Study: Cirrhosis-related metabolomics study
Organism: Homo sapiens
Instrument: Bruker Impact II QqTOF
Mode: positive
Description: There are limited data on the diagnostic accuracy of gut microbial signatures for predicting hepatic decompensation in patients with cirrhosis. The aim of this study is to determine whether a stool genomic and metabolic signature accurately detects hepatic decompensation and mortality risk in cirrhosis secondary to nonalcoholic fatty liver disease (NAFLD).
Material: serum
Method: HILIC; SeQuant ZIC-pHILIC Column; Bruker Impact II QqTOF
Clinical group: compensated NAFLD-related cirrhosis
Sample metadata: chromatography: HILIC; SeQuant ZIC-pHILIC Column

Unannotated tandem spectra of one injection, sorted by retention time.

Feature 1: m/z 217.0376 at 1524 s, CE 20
| m/z | rel. int. |
|---|---|
| 98.9749 | 100 |

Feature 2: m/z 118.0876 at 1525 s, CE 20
| m/z | rel. int. |
|---|---|
| 118.0865 | 100 |

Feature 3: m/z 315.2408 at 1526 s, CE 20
| m/z | rel. int. |
|---|---|
| 315.2299 | 100 |

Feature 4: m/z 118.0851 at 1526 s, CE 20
| m/z | rel. int. |
|---|---|
| 118.0859 | 100 |

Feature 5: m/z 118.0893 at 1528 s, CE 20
| m/z | rel. int. |
|---|---|
| 118.0863 | 100 |

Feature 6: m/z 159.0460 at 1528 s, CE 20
| m/z | rel. int. |
|---|---|
| 98.9746 | 100 |

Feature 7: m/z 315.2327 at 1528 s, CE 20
| m/z | rel. int. |
|---|---|
| 315.2329 | 100 |

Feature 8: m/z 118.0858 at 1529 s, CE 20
| m/z | rel. int. |
|---|---|
| 118.0861 | 100 |

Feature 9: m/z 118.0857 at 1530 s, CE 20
| m/z | rel. int. |
|---|---|
| 118.0866 | 100 |

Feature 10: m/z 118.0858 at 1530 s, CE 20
| m/z | rel. int. |
|---|---|
| 118.0855 | 100 |

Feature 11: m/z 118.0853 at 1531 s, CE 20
| m/z | rel. int. |
|---|---|
| 118.0861 | 100 |

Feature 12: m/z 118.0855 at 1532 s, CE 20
| m/z | rel. int. |
|---|---|
| 118.0867 | 100 |

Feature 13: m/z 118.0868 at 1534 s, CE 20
| m/z | rel. int. |
|---|---|
| 118.0857 | 100 |

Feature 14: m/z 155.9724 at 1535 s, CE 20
| m/z | rel. int. |
|---|---|
| 98.9755 | 100 |

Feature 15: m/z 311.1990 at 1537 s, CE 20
| m/z | rel. int. |
|---|---|
| 311.2004 | 100 |

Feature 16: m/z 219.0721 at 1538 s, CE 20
| m/z | rel. int. |
|---|---|
| 98.9756 | 100 |

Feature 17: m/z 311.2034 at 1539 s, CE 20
| m/z | rel. int. |
|---|---|
| 311.1998 | 100 |

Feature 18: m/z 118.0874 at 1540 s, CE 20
| m/z | rel. int. |
|---|---|
| 118.0858 | 100 |

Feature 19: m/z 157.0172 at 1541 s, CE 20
| m/z | rel. int. |
|---|---|
| 98.9755 | 100 |

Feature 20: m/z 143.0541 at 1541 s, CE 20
| m/z | rel. int. |
|---|---|
| 83.0215 | 100 |

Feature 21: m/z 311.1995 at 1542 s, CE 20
| m/z | rel. int. |
|---|---|
| 311.1974 | 100 |

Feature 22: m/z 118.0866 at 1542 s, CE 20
| m/z | rel. int. |
|---|---|
| 118.0862 | 100 |

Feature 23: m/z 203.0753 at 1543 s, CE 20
| m/z | rel. int. |
|---|---|
| 101.0085 | 100 |
| 119.0186 | 72 |
| 137.0283 | 50 |

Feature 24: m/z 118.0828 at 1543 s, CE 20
| m/z | rel. int. |
|---|---|
| 118.0872 | 100 |

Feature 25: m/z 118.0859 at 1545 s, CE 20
| m/z | rel. int. |
|---|---|
| 118.0871 | 100 |

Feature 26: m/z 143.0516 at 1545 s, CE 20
| m/z | rel. int. |
|---|---|
| 83.0217 | 100 |

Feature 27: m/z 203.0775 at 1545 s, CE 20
| m/z | rel. int. |
|---|---|
| 101.0088 | 100 |
| 119.0188 | 87 |

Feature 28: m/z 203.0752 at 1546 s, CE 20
| m/z | rel. int. |
|---|---|
| 119.0194 | 100 |
| 101.0078 | 57 |

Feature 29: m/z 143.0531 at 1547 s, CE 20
| m/z | rel. int. |
|---|---|
| 83.0214 | 100 |

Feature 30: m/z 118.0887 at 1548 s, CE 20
| m/z | rel. int. |
|---|---|
| 118.0864 | 100 |

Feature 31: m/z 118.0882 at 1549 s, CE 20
| m/z | rel. int. |
|---|---|
| 118.0857 | 100 |

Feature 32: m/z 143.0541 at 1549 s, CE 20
| m/z | rel. int. |
|---|---|
| 83.0221 | 100 |

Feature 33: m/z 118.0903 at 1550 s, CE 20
| m/z | rel. int. |
|---|---|
| 118.0862 | 100 |

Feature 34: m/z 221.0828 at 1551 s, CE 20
| m/z | rel. int. |
|---|---|
| 98.9751 | 100 |

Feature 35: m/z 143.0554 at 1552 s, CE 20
| m/z | rel. int. |
|---|---|
| 83.0213 | 100 |

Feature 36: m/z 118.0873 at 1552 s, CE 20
| m/z | rel. int. |
|---|---|
| 118.0865 | 100 |

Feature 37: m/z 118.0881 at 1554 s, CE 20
| m/z | rel. int. |
|---|---|
| 118.0863 | 100 |

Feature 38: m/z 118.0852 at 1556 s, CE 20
| m/z | rel. int. |
|---|---|
| 118.0862 | 100 |

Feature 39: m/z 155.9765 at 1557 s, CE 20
| m/z | rel. int. |
|---|---|
| 98.9757 | 100 |

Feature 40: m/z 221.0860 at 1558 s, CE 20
| m/z | rel. int. |
|---|---|
| 98.9761 | 100 |

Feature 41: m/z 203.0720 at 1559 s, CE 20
| m/z | rel. int. |
|---|---|
| 101.0086 | 100 |
| 119.0196 | 53 |

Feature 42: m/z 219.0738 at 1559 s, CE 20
| m/z | rel. int. |
|---|---|
| 98.9753 | 100 |

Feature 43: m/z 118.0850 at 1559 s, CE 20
| m/z | rel. int. |
|---|---|
| 118.0866 | 100 |

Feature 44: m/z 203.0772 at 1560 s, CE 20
| m/z | rel. int. |
|---|---|
| 119.0187 | 100 |
| 101.0081 | 60 |

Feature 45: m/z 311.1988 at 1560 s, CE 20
| m/z | rel. int. |
|---|---|
| 311.2007 | 100 |

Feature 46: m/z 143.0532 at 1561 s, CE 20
| m/z | rel. int. |
|---|---|
| 83.0216 | 100 |

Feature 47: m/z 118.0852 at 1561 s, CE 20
| m/z | rel. int. |
|---|---|
| 118.0863 | 100 |

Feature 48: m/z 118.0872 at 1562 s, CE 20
| m/z | rel. int. |
|---|---|
| 118.0865 | 100 |

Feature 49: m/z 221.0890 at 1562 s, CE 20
| m/z | rel. int. |
|---|---|
| 98.9748 | 100 |

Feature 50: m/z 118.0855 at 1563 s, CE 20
| m/z | rel. int. |
|---|---|
| 118.0868 | 100 |

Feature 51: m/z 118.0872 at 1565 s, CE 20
| m/z | rel. int. |
|---|---|
| 118.0864 | 100 |

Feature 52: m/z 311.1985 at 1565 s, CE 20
| m/z | rel. int. |
|---|---|
| 311.2007 | 100 |

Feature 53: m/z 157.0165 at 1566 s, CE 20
| m/z | rel. int. |
|---|---|
| 98.9753 | 100 |

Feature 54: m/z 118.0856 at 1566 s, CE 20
| m/z | rel. int. |
|---|---|
| 118.0864 | 100 |

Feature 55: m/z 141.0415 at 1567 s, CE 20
| m/z | rel. int. |
|---|---|
| 83.0221 | 100 |

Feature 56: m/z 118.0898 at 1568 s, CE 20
| m/z | rel. int. |
|---|---|
| 118.0878 | 100 |

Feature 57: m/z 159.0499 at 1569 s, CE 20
| m/z | rel. int. |
|---|---|
| 98.9752 | 100 |

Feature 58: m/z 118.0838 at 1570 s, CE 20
| m/z | rel. int. |
|---|---|
| 118.0869 | 100 |

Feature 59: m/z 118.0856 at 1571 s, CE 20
| m/z | rel. int. |
|---|---|
| 118.0860 | 100 |

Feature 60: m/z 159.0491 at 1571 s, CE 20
| m/z | rel. int. |
|---|---|
| 98.9748 | 100 |

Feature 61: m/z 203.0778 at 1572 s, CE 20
| m/z | rel. int. |
|---|---|
| 101.0082 | 100 |
| 119.0198 | 94 |
| 137.0294 | 63 |

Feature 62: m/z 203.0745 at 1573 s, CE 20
| m/z | rel. int. |
|---|---|
| 119.0191 | 100 |
| 101.0083 | 40 |
| 137.0280 | 35 |

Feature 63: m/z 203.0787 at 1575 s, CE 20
| m/z | rel. int. |
|---|---|
| 101.0090 | 100 |
| 119.0179 | 65 |
| 137.0314 | 38 |
